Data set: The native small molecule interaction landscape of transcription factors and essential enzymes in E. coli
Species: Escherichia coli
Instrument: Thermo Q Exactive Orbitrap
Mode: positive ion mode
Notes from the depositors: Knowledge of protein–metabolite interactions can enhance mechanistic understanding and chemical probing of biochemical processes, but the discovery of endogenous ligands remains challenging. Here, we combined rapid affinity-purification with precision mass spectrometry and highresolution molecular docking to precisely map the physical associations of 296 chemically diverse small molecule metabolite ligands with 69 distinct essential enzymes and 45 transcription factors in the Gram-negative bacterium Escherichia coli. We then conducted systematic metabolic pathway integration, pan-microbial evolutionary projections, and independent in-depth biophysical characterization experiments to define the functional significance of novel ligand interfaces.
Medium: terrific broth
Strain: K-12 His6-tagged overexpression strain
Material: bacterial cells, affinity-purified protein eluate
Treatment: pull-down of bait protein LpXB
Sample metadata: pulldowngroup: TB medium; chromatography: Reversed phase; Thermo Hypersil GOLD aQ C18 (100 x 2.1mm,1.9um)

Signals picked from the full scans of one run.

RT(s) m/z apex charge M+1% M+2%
93 118.089 2.4e5 - - -
93 297.212 2.2e5 - - -
93 164.127 1.7e5 - - -
93 403.176 1.6e5 - - -
93 469.147 1.3e5 - - -
94 363.183 1.2e5 - - -
95 118.157 2.6e5 - - -
97 301.224 2.4e5 - - -
104 118.088 1.7e5 - - -
107 292.882 1.3e5 - - -
108 396.847 4.5e5 - - -
108 334.873 3.8e5 - - -
108 462.819 2.2e5 - - -
108 502.811 1.5e5 - - -
108 568.782 1.4e5 - - -
109 356.855 6.1e5 - - -
112 312.891 1.9e5 - - -
113 290.883 1.4e6 - - -
113 302.034 2.7e5 - - -
113 418.855 2.1e5 - - -
113 262.042 1.4e5 - - -
114 250.891 1.8e6 1 3 8
114 184.919 1.3e6 - - -
114 224.912 2.0e5 - - -
116 144.927 7.1e6 1 1 7
116 200.893 2.7e5 - - -
116 196.070 2.4e5 - - -
116 372.829 1.8e5 - - -
116 412.821 1.5e5 - - -
116 368.006 1.3e5 - - -
117 160.901 1.1e6 - - -
117 306.857 3.4e5 - - -
117 162.899 1.8e5 - - -
119 266.865 5.2e5 - - -
119 156.078 3.9e5 - - -
119 202.083 2.2e5 - - -
130 116.143 8.6e5 1 10 -
139 265.361 1.4e5 - - -
150 265.132 1.4e5 - - -
154 118.157 1.6e5 - - -
159 302.100 2.9e5 - - -
159 177.055 2.1e5 - - -
159 492.403 1.7e5 - - -
159 304.096 1.3e5 - - -
160 362.193 1.4e5 - - -
164 218.082 2.3e5 - - -
167 321.167 2.6e5 - - -
178 265.364 1.4e5 - - -
180 203.243 1.3e5 - - -
182 118.088 1.8e5 - - -
199 150.127 2.7e5 - - -
199 353.207 1.6e5 - - -
202 203.247 4.3e5 - - -
202 118.156 2.1e5 - - -
209 118.088 1.8e5 - - -
209 265.135 1.4e5 - - -
216 131.154 2.5e5 - - -
226 199.216 3.9e5 1 16 -
226 170.177 2.1e5 - - -
226 118.157 2.0e5 - - -
227 265.365 1.4e5 - - -
231 265.131 1.3e5 - - -
248 118.088 1.8e5 - - -
251 118.156 2.2e5 - - -
257 128.953 1.5e6 - - -
257 118.157 2.0e5 - - -
258 265.365 1.2e5 - - -
262 118.089 1.6e5 - - -
263 178.158 1.9e5 1 21 -
273 469.147 1.6e5 - - -
278 118.157 1.9e5 - - -
283 369.313 1.5e5 - - -
287 403.176 2.7e5 1 28 -
290 118.088 2.3e5 - - -
291 164.143 1.4e5 - - -
295 118.156 2.4e5 - - -
301 118.089 2.2e5 - - -
308 265.362 1.3e5 - - -
309 118.156 2.6e5 - - -
310 203.243 1.3e5 - - -
312 235.333 1.4e5 - - -
313 235.139 1.3e5 - - -
326 116.143 5.7e6 1 8 -
327 279.263 1.6e5 - - -
331 168.945 1.3e5 - - -
333 383.329 1.7e5 - - -
336 267.254 1.6e6 - - -
336 124.109 4.6e5 - - -
338 128.953 1.1e6 - - -
340 403.176 3.2e5 - - -
341 180.096 6.3e5 1 10 -
341 234.917 1.3e5 - - -
342 186.109 3.0e5 - - -
342 274.909 1.3e5 - - -
347 178.158 2.9e5 - - -
347 286.060 2.7e5 - - -
347 469.147 1.8e5 - - -
348 128.953 1.0e6 - - -
350 144.927 1.3e5 - - -
351 246.068 2.8e5 - - -
352 118.156 2.7e5 - - -
356 297.211 6.8e5 1 18 -
357 118.087 2.5e5 - - -
357 235.139 1.2e5 - - -
360 363.183 2.7e5 - - -
361 118.157 3.0e5 - - -
369 386.373 1.7e5 - - -
370 118.155 2.2e5 - - -
371 265.248 1.5e8 1 15 -
376 397.345 1.9e5 - - -
380 209.201 1.7e5 - - -
390 366.149 2.3e5 - - -
392 361.149 3.0e5 - - -
393 265.363 1.5e5 - - -
398 235.330 1.4e5 - - -
399 118.156 4.4e5 - - -
400 268.256 2.1e5 - - -
400 265.134 1.5e5 - - -
402 321.183 2.0e6 - - -
402 164.127 2.5e5 - - -
402 363.183 1.5e5 - - -
403 118.087 3.0e5 - - -
407 425.376 3.0e6 1 28 -
407 441.371 6.1e5 - - -
407 322.185 3.1e5 - - -
407 534.354 2.3e5 - - -
407 651.388 2.2e5 - - -
407 550.268 1.7e5 - - -
408 363.147 1.8e5 - - -
411 118.156 5.1e5 - - -
411 658.393 1.3e5 - - -
413 116.143 2.6e6 1 9 -
413 578.380 3.9e5 1 41 -
415 364.148 3.3e5 - - -
416 367.148 4.3e5 - - -
416 622.406 3.0e5 - - -
420 666.432 1.6e5 - - -
421 118.156 4.6e5 - - -
421 369.150 2.1e5 - - -
423 365.147 3.1e5 - - -
423 710.458 1.7e5 - - -
424 516.315 1.3e5 - - -
425 118.088 5.3e5 - - -
427 255.219 1.2e5 - - -
429 118.088 6.3e5 - - -
429 235.142 3.8e5 - - -
429 155.154 1.5e5 - - -
430 343.294 8.2e5 1 23 -
430 460.409 7.9e5 1 16 -
430 444.415 3.5e5 - - -
434 652.417 1.5e5 - - -
435 513.407 1.4e5 - - -
435 877.774 1.3e5 - - -
436 469.403 2.3e8 1 27 3
436 485.397 5.5e7 1 27 3
436 501.407 8.9e6 1 32 7
436 517.402 2.2e6 1 29 -
436 533.397 8.6e5 1 33 -
436 441.370 4.1e5 - - -
436 789.528 4.1e5 - - -
436 574.263 4.0e5 - - -
436 406.259 2.9e5 - - -
436 292.180 2.5e5 - - -
436 499.413 2.2e5 - - -
437 501.392 1.7e7 1 30 4
437 523.374 7.4e5 1 26 -
437 390.264 6.0e5 - - -
437 545.355 1.8e5 - - -
437 123.091 1.5e5 - - -
438 319.167 2.7e5 - - -
438 710.458 2.4e5 - - -
438 666.432 1.7e5 - - -
439 488.299 3.2e6 1 28 -
439 409.161 2.0e6 1 30 -
439 526.276 1.6e6 1 34 -
439 504.294 5.8e5 - - -
439 479.422 2.5e5 - - -
441 525.428 1.4e6 1 35 13
441 754.484 2.5e5 - - -
441 798.510 1.7e5 - - -
441 255.219 1.3e5 - - -
442 600.445 2.6e5 - - -
442 468.331 1.8e5 - - -
443 515.423 1.8e7 1 32 4
443 531.418 4.1e6 1 30 3
443 547.412 2.1e6 1 37 -
443 553.396 1.2e6 1 30 -
443 569.392 6.6e5 1 46 -
443 1067.353 1.6e5 - - -
443 842.537 1.5e5 - - -
444 483.418 4.6e5 1 38 -
446 513.428 9.2e5 1 41 -
446 353.207 1.8e5 - - -
447 203.247 3.4e5 - - -
447 118.094 1.7e5 - - -
448 118.087 4.4e5 - - -
449 118.155 3.6e5 - - -
450 477.379 3.2e6 1 35 -
450 493.374 1.0e6 - - -
451 547.439 9.0e5 - - -
